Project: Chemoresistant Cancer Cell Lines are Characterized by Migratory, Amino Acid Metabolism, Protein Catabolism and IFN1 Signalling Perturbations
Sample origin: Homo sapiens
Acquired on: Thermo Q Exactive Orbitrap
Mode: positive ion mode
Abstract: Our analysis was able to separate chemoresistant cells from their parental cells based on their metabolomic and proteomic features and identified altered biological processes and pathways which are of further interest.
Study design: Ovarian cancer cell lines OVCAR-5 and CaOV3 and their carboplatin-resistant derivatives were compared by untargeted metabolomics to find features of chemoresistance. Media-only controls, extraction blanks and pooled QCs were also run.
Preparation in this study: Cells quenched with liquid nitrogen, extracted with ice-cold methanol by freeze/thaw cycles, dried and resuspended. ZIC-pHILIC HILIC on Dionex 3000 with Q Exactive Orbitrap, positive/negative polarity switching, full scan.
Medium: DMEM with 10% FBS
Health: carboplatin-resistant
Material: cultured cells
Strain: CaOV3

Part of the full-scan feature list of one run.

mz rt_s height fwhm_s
414.7433 1008 3.9e6 46
540.7437 1008 3.8e6 46
238.8757 1008 2.3e6 65
411.1891 1008 2.1e6 102
380.7846 1008 9.1e5 54
1009.9387 1008 8.6e5 8
640.6993 1008 5.5e6 48
177.8789 1008 1.8e6 66
778.6100 1008 1.4e6 43
176.8595 1008 9.4e5 53
378.7860 1009 5.6e6 58
370.7536 1009 4.8e6 46
738.6567 1009 4.7e6 44
278.8297 1009 4.5e6 65
234.8401 1009 3.3e6 64
340.8299 1009 3.1e6 60
514.6989 1009 1.2e6 41
742.6540 1009 1.1e6 38
614.6568 1009 1.1e6 26
639.7037 1009 1.0e6 36
1076.4779 1009 8.8e5 22
440.7867 1010 3.7e6 51
838.6131 1010 3.5e6 44
678.6545 1010 2.3e6 46
452.6978 1010 1.7e6 46
642.6980 1010 1.4e6 42
776.6124 1011 2.4e6 37
372.7518 1011 2.1e6 45
940.5682 1011 1.3e6 35
170.9206 1011 9.9e5 42
845.1125 1011 9.1e5 6
478.7429 1012 4.0e6 50
740.6554 1012 3.4e6 38
576.7007 1012 2.9e6 46
416.7418 1012 2.0e6 46
938.5708 1012 1.6e6 29
921.5791 1012 1.1e6 7
578.6993 1013 1.9e6 37
976.5241 1013 1.2e6 23
842.6086 1013 9.8e5 24
876.5687 1014 2.0e6 40
921.7575 1014 1.0e6 11
359.7389 1015 2.8e6 120
180.8716 1015 2.4e6 56
310.1690 1015 1.0e6 13
878.5669 1016 1.6e6 31
347.1219 1017 1.5e6 10
298.9864 1018 2.1e6 13
347.1802 1018 1.7e6 13
295.1500 1018 1.6e6 15
738.7399 1018 1.3e6 15
978.5224 1018 1.0e6 37
261.0310 1018 3.8e6 13
845.0277 1018 1.6e6 5
1017.7277 1018 1.1e6 8
336.9423 1019 1.7e6 13
844.9453 1019 1.3e6 16
921.4862 1019 1.2e6 14
757.7183 1019 1.1e6 19
719.7631 1020 1.3e6 27
140.9177 1021 9.4e5 78
1009.9387 1022 1.3e6 5
918.3985 1022 1.0e6 11
360.2385 1024 1.1e6 56
921.5751 1024 1.1e6 15
842.0327 1027 1.3e6 8
508.0036 1027 1.0e6 63
739.2427 1027 9.4e5 15
940.2840 1028 9.4e5 29
902.3287 1028 9.0e5 43
921.3933 1029 9.7e5 11
456.9218 1030 1.5e6 13
145.0018 1030 1.0e6 9
176.9020 1030 8.9e5 11
918.3067 1031 1.7e6 5
1013.7329 1031 1.2e6 7
917.9465 1031 9.5e5 5
242.6421 1032 3.1e6 18
381.0097 1033 4.5e6 12
148.0605 1034 4.3e6 13
418.9655 1034 2.4e6 12
493.3004 1034 1.1e6 104
263.0874 1034 1.1e6 11
1009.9366 1034 8.6e5 11
327.0798 1035 1.3e6 13
844.8594 1035 1.3e6 8
922.3086 1035 9.8e5 6
925.2996 1035 9.0e5 21
718.4705 1036 2.2e6 107
222.0294 1036 1.9e6 44
480.1035 1036 1.5e6 15
922.1249 1036 1.0e6 13
442.1470 1037 2.6e6 17
841.6155 1037 1.5e6 8
706.3687 1037 8.7e5 8
918.3072 1038 1.7e6 6
618.0733 1039 9.8e5 14
918.4890 1039 1.3e6 21
918.2180 1040 2.0e6 7
922.0325 1040 1.3e6 8
921.3066 1041 1.3e6 25
689.0703 1042 3.5e6 15
921.6663 1042 1.2e6 8
845.0281 1042 1.2e6 5
1013.8337 1042 1.1e6 32
727.0267 1043 2.2e6 14
675.0721 1043 9.5e5 15
764.9811 1044 1.4e6 14
484.1169 1044 1.2e6 15
215.0066 1044 1.1e6 9
308.5832 1044 9.3e5 13
921.8448 1045 1.1e6 10
925.2076 1048 1.2e6 7
705.9388 1048 9.4e5 5
388.1098 1049 2.0e6 14
918.3985 1049 1.4e6 14
777.2630 1049 1.2e6 5
492.3031 1049 3.1e6 103
841.7815 1049 2.3e6 7
921.9398 1049 1.8e6 5
845.1113 1049 1.3e6 13
243.9807 1049 9.4e5 101
921.7576 1050 1.4e6 21
717.4671 1052 5.5e6 100
176.8692 1056 1.0e6 14
848.1080 1056 1.0e6 13
841.8661 1057 1.8e6 30
777.2614 1057 1.2e6 5
1013.6337 1057 8.9e5 7
144.9621 1058 9.4e5 19
309.1656 1059 2.4e6 21
842.0324 1059 2.1e6 10
232.0583 1059 9.8e5 30
918.2163 1060 1.6e6 6
777.1862 1060 1.5e6 5
918.4926 1062 1.9e6 5
918.3996 1062 1.2e6 13
304.1616 1063 2.1e6 15
144.9729 1063 1.1e6 162
194.8770 1064 9.7e5 79
176.0919 1065 5.2e6 30
775.2113 1065 1.1e6 16
921.6680 1069 1.3e6 4
744.7707 1069 8.8e5 3
841.9499 1070 1.8e6 6
845.1116 1070 9.6e5 14
918.4916 1070 1.3e6 5
842.2010 1070 1.1e6 9
918.3061 1072 1.2e6 10
777.1869 1073 1.1e6 9
844.9457 1074 8.9e5 13
1010.0395 1075 9.5e5 16
618.0728 1077 8.9e5 10
777.2614 1078 1.2e6 10
777.3398 1079 1.1e6 6
841.5294 1081 1.2e6 8
375.2230 1084 2.1e6 16
841.6166 1084 1.8e6 5
777.1070 1084 1.5e6 6
845.2802 1084 1.1e6 15
188.1157 1086 2.8e6 11
921.8506 1087 1.1e6 9
776.9532 1092 9.3e5 5
144.9629 1092 1.4e6 40
372.0107 1094 1.4e6 173
370.0129 1096 2.5e6 190
1010.0392 1096 9.0e5 8
844.9454 1098 9.3e5 5
990.8913 1098 9.2e5 4
918.5794 1099 1.1e6 4
841.7825 1101 2.3e6 5
918.3065 1102 1.7e6 8
933.8363 1102 9.1e5 13
918.2206 1104 1.3e6 15
842.2785 1104 9.9e5 11
236.9172 1108 2.3e6 164
777.1861 1108 1.8e6 5
844.8630 1108 1.1e6 11
145.0013 1109 1.4e6 27
144.9583 1109 9.9e5 5
841.6989 1113 2.4e6 4
617.9477 1114 8.7e5 24
144.9979 1115 9.6e5 38
145.0046 1115 9.4e5 21
777.1084 1116 1.2e6 15
918.0352 1118 1.0e6 10
841.9486 1120 2.1e6 7
918.4915 1120 1.3e6 8
777.4166 1121 1.3e6 6
268.9460 1125 1.3e6 12
210.0610 1125 2.8e6 15
144.9918 1125 1.3e6 83
777.3396 1126 9.6e5 6
777.0315 1128 2.0e6 9
921.6684 1128 1.1e6 9
777.2614 1130 1.7e6 6
411.7802 1130 1.3e6 87
325.8490 1130 1.0e6 120
1010.1383 1130 9.9e5 14
845.1123 1130 9.5e5 8
